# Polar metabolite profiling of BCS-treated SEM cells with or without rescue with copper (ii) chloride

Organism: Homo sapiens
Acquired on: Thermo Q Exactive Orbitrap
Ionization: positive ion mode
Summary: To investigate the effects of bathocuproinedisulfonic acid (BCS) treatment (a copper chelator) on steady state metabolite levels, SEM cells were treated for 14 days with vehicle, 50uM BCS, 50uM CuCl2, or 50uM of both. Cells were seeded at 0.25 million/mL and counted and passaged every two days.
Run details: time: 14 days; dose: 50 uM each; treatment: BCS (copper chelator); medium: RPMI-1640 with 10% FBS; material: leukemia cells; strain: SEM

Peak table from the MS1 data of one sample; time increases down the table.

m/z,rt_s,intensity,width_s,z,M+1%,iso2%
602.348,1110,2.0e5,20,-,-,-
381.902,1110,1.9e5,20,-,-,-
540.849,1110,1.9e5,16,-,-,-
801.306,1110,1.8e5,22,-,-,-
981.733,1110,1.8e5,20,-,-,-
656.829,1110,1.8e5,20,-,-,-
885.288,1110,1.7e5,15,2,141,-
106.971,1110,1.6e5,26,-,-,-
73.196,1110,1.5e5,6,-,-,-
444.849,1110,1.5e5,29,-,-,-
976.660,1110,1.5e5,22,-,-,-
70.315,1110,1.3e5,12,-,-,-
175.090,1110,1.3e5,409,-,-,-
890.705,1110,1.2e5,16,-,-,-
75.200,1110,1.1e5,7,-,-,-
559.853,1112,7.1e5,15,-,-,-
667.789,1112,6.6e5,12,-,-,-
477.845,1112,6.3e5,15,-,-,-
855.757,1112,5.2e5,16,-,-,-
645.807,1112,5.0e5,20,-,-,-
865.278,1112,3.9e5,10,-,-,-
812.299,1112,3.2e5,16,-,-,-
572.819,1112,3.2e5,16,-,-,-
834.282,1112,3.1e5,12,-,-,-
792.289,1112,2.5e5,10,-,-,-
593.329,1112,2.4e5,10,-,-,-
908.742,1112,2.3e5,16,-,-,-
949.259,1112,2.0e5,25,2,125,-
250.949,1112,1.9e5,23,-,-,-
141.091,1112,1.7e5,121,-,-,-
509.347,1112,1.6e5,20,-,-,-
803.281,1112,1.5e5,19,-,-,-
666.819,1112,1.4e5,18,-,-,-
413.871,1112,1.3e5,18,-,-,-
254.932,1112,1.3e5,19,-,-,-
498.830,1112,1.2e5,12,-,-,-
142.967,1112,1.1e5,23,-,-,-
88.978,1112,1.1e5,13,-,-,-
315.936,1112,1.0e5,18,-,-,-
82.089,1112,9.8e4,7,-,-,-
875.769,1113,7.7e5,19,-,-,-
605.790,1113,7.1e5,19,-,-,-
687.795,1113,6.9e5,20,-,-,-
157.083,1113,5.1e5,25,-,-,-
771.777,1113,4.9e5,16,-,-,-
842.793,1113,4.8e5,19,1,32,-
939.745,1113,4.1e5,12,-,-,-
870.694,1113,3.5e5,16,-,-,-
84.963,1113,2.9e5,10,-,-,-
655.327,1113,2.9e5,15,-,-,-
751.766,1113,2.7e5,15,-,-,-
173.078,1113,2.6e5,28,-,-,-
747.825,1113,2.5e5,10,-,-,-
888.733,1113,2.4e5,19,-,-,-
835.752,1113,2.4e5,18,-,-,-
171.099,1113,2.1e5,22,-,-,-
700.762,1113,2.0e5,23,-,-,-
215.125,1113,2.0e5,28,-,-,-
843.296,1113,2.0e5,13,2,77,-
504.849,1113,1.8e5,13,-,-,-
360.895,1113,1.6e5,19,-,-,-
633.344,1113,1.6e5,16,-,-,-
77.642,1113,1.5e5,12,-,-,-
428.020,1113,1.5e5,351,-,-,-
960.752,1113,1.5e5,18,-,-,-
791.787,1115,8.1e5,20,-,-,-
561.826,1115,7.7e5,18,-,-,-
528.855,1115,6.9e5,15,-,-,-
729.788,1115,6.7e5,15,-,-,-
758.812,1115,6.6e5,15,-,-,-
937.773,1115,6.0e5,19,-,-,-
393.862,1115,5.7e5,20,-,-,-
464.857,1115,5.3e5,19,-,-,-
583.808,1115,4.9e5,15,-,-,-
709.778,1115,4.8e5,16,-,-,-
954.677,1115,4.6e5,16,-,-,-
926.780,1115,3.7e5,18,-,-,-
82.026,1115,3.6e5,18,-,-,-
728.317,1115,3.4e5,12,2,84,-
332.915,1115,3.4e5,16,-,-,-
823.290,1115,3.2e5,22,2,109,-
644.336,1115,3.1e5,19,-,-,-
910.717,1115,3.1e5,20,-,-,-
316.919,1115,3.0e5,16,-,-,-
815.743,1115,2.8e5,13,-,-,-
686.324,1115,2.8e5,23,-,-,-
378.878,1115,2.8e5,31,-,-,-
896.280,1115,2.6e5,13,-,-,-
770.305,1115,2.6e5,16,-,-,-
711.751,1115,2.3e5,23,-,-,-
866.718,1115,2.2e5,20,-,-,-
169.980,1115,2.1e5,18,-,-,-
356.912,1115,2.0e5,18,-,-,-
484.842,1115,1.9e5,28,-,-,-
528.887,1115,1.9e5,20,-,-,-
918.263,1115,1.8e5,13,-,-,-
358.880,1115,1.7e5,15,-,-,-
70.754,1115,1.6e5,15,-,-,-
887.261,1115,1.6e5,15,-,-,-
292.876,1115,1.5e5,25,-,-,-
